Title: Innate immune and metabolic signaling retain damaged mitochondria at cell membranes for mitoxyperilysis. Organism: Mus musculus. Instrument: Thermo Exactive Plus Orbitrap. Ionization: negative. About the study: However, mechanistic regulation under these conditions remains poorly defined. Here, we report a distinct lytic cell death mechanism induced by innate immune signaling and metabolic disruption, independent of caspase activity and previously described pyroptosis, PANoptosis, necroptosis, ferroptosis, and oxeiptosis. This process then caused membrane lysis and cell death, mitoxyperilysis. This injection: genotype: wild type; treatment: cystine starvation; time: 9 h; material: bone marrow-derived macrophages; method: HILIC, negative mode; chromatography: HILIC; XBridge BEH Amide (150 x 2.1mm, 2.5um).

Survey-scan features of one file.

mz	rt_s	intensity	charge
702.0288	1112	1.3e5	-
342.1123	1112	1.2e5	-
140.9829	1112	1.0e5	-
341.0254	1112	6.9e4	-
304.9655	1112	6.2e4	-
140.7968	1112	5.8e4	-
67.6220	1112	4.4e4	-
304.5252	1115	4.7e5	-
157.0870	1115	6.4e4	-
757.0056	1115	5.4e4	-
63.1686	1115	4.5e4	-
185.0819	1115	4.5e4	-
259.0221	1117	3.9e5	-
289.0328	1117	2.6e5	-
203.0674	1117	2.5e5	-
124.0016	1117	2.1e5	-
141.0371	1117	1.6e5	-
133.0142	1117	1.2e5	-
785.5211	1117	1.2e5	-
530.0062	1117	1.2e5	-
527.0129	1117	5.3e4	-
744.0143	1119	1.1e5	-
566.0433	1119	5.6e4	-
467.0350	1122	1.0e6	-
549.0374	1122	9.0e5	-
631.0425	1122	6.1e5	-
855.0048	1122	5.1e5	-
691.9999	1122	3.5e5	-
82.0031	1122	3.3e5	-
735.0284	1122	3.0e5	-
774.9972	1122	2.8e5	-
857.0013	1122	2.1e5	-
546.0356	1122	2.1e5	-
365.9822	1122	1.5e5	-
485.0030	1122	1.4e5	-
696.0528	1122	1.2e5	-
826.5217	1122	1.2e5	-
342.2001	1122	1.2e5	-
505.7680	1122	5.2e4	-
180.9568	1122	4.7e4	-
188.0677	1124	1.1e6	-
338.0662	1124	5.2e5	-
270.0704	1124	4.4e5	-
490.1755	1124	3.5e5	-
141.0612	1124	2.9e5	-
867.0244	1124	2.7e5	1
61.9878	1124	1.9e5	-
654.1833	1124	1.9e5	-
268.0550	1124	1.7e5	-
360.0485	1124	1.3e5	-
715.5009	1124	6.7e4	-
386.9430	1124	6.1e4	-
85.5946	1124	5.9e4	-
128.0354	1124	4.7e4	-
343.1246	1124	4.5e4	-
71.0136	1124	4.4e4	-
326.1697	1126	1.2e6	1
244.1663	1126	9.9e5	-
408.1727	1126	4.1e5	-
572.1793	1126	2.1e5	-
346.1119	1126	1.8e5	-
140.9923	1126	1.4e5	-
867.5273	1126	1.3e5	2
75.0084	1126	1.3e5	-
141.0412	1126	1.2e5	-
141.0496	1126	1.1e5	-
649.0109	1126	5.9e4	-
93.0345	1126	4.2e4	-
261.0726	1129	4.1e5	-
264.1086	1129	1.7e5	-
144.0245	1129	1.6e5	-
642.9918	1129	1.6e5	-
693.9973	1129	1.2e5	-
784.9788	1129	1.2e5	-
490.2264	1131	3.9e5	-
141.0351	1131	3.8e5	-
826.0211	1131	2.2e5	-
529.9871	1131	1.3e5	-
866.9819	1131	1.2e5	-
141.0654	1131	4.8e4	-
103.9567	1131	4.8e4	-
456.0085	1131	4.2e4	-
478.9841	1133	4.9e5	-
97.0268	1133	1.8e5	-
140.9934	1133	8.3e4	-
305.0804	1133	7.7e4	-
341.1464	1136	4.3e5	-
140.9729	1136	2.7e5	-
211.0836	1136	2.7e5	-
785.0195	1136	2.3e5	-
505.1525	1136	1.3e5	-
134.8649	1136	1.2e5	-
611.9926	1136	1.0e5	-
293.0868	1136	9.5e4	-
587.1558	1136	9.4e4	-
690.9131	1136	9.0e4	-
450.0403	1136	5.0e4	-
423.1497	1138	1.8e5	-
141.0421	1138	1.0e5	-
350.9450	1138	4.4e4	-
612.9761	1138	4.4e4	-
310.9916	1140	8.4e5	-
402.9945	1140	6.4e5	-
91.6325	1140	4.0e5	-
644.9740	1140	3.6e5	-
140.9987	1140	3.5e5	-
622.9925	1140	3.4e5	-
774.0041	1140	1.9e5	-
113.0244	1140	1.8e5	-
856.0079	1140	1.6e5	-
479.9880	1140	5.8e4	-
366.1286	1140	4.2e4	-
504.9954	1143	5.8e4	-
141.2378	1143	5.2e4	-
329.5025	1145	8.5e5	2
471.1208	1145	3.4e5	-
681.9975	1145	2.8e5	-
236.0774	1145	2.1e5	-
560.9881	1145	2.0e5	-
329.0965	1145	1.9e5	-
480.9842	1145	1.7e5	-
403.1333	1145	1.6e5	-
510.0613	1145	1.4e5	-
492.9898	1145	1.3e5	-
370.5038	1145	1.1e5	-
411.0992	1145	1.1e5	-
130.0873	1145	1.1e5	-
567.0067	1145	9.0e4	-
274.1519	1148	3.5e5	-
341.1090	1148	3.0e5	-
553.1227	1148	2.6e5	-
356.1551	1148	2.1e5	-
321.1303	1148	1.9e5	-
635.1284	1148	1.8e5	-
656.9979	1148	1.8e5	-
574.9939	1148	1.8e5	-
509.0210	1148	1.5e5	-
427.0188	1148	1.4e5	-
739.0017	1148	1.4e5	-
717.1319	1148	1.4e5	-
144.0245	1148	1.4e5	-
357.1416	1148	1.3e5	-
101.0243	1148	1.2e5	-
764.0020	1148	9.5e4	-
798.0052	1148	9.2e4	-
772.9168	1148	9.2e4	-
141.0545	1148	4.2e4	-
284.1251	1150	1.2e5	-
140.9689	1150	8.4e4	-
410.9872	1150	8.3e4	-
236.9993	1150	4.4e4	-
748.7370	1152	2.1e5	-
140.9731	1152	2.0e5	-
422.0185	1152	1.5e5	-
168.0431	1152	1.2e5	-
141.0637	1152	9.3e4	-
141.0424	1152	5.8e4	-
741.0741	1155	2.7e5	3
764.0533	1155	1.7e5	-
307.1022	1155	1.6e5	-
342.8955	1155	1.2e5	-
140.9833	1155	8.1e4	-
141.0519	1155	8.1e4	-
201.0201	1155	7.8e4	-
316.9790	1155	7.6e4	-
420.9403	1155	7.1e4	-
443.1405	1157	9.3e5	1
604.2097	1157	6.4e5	1
225.0992	1157	5.7e5	-
544.1875	1157	4.0e5	-
383.1198	1157	3.1e5	-
425.1301	1157	3.0e5	-
314.9784	1157	2.9e5	-
525.1431	1157	2.8e5	-
396.9815	1157	2.7e5	-
686.2155	1157	2.4e5	-
141.0614	1157	2.1e5	-
340.9163	1157	1.9e5	-
318.0337	1157	1.7e5	-
607.1467	1157	1.7e5	-
547.1248	1157	1.6e5	-
465.1226	1157	1.4e5	-
580.1655	1157	1.3e5	-
279.4501	1157	1.1e5	-
586.9257	1157	9.9e4	-
477.9873	1157	9.7e4	-
485.9802	1157	9.6e4	-
586.0248	1157	8.5e4	-
340.9342	1157	4.4e4	-
572.0095	1159	9.4e5	1
61.0176	1159	9.1e5	-
654.0135	1159	6.2e5	1
736.0174	1159	5.8e5	1
818.0213	1159	3.4e5	-
236.0305	1159	3.1e5	-
234.9757	1159	3.0e5	-
327.0032	1159	2.6e5	-
442.0170	1159	2.2e5	-
422.9196	1159	1.4e5	-
171.1028	1159	1.0e5	-
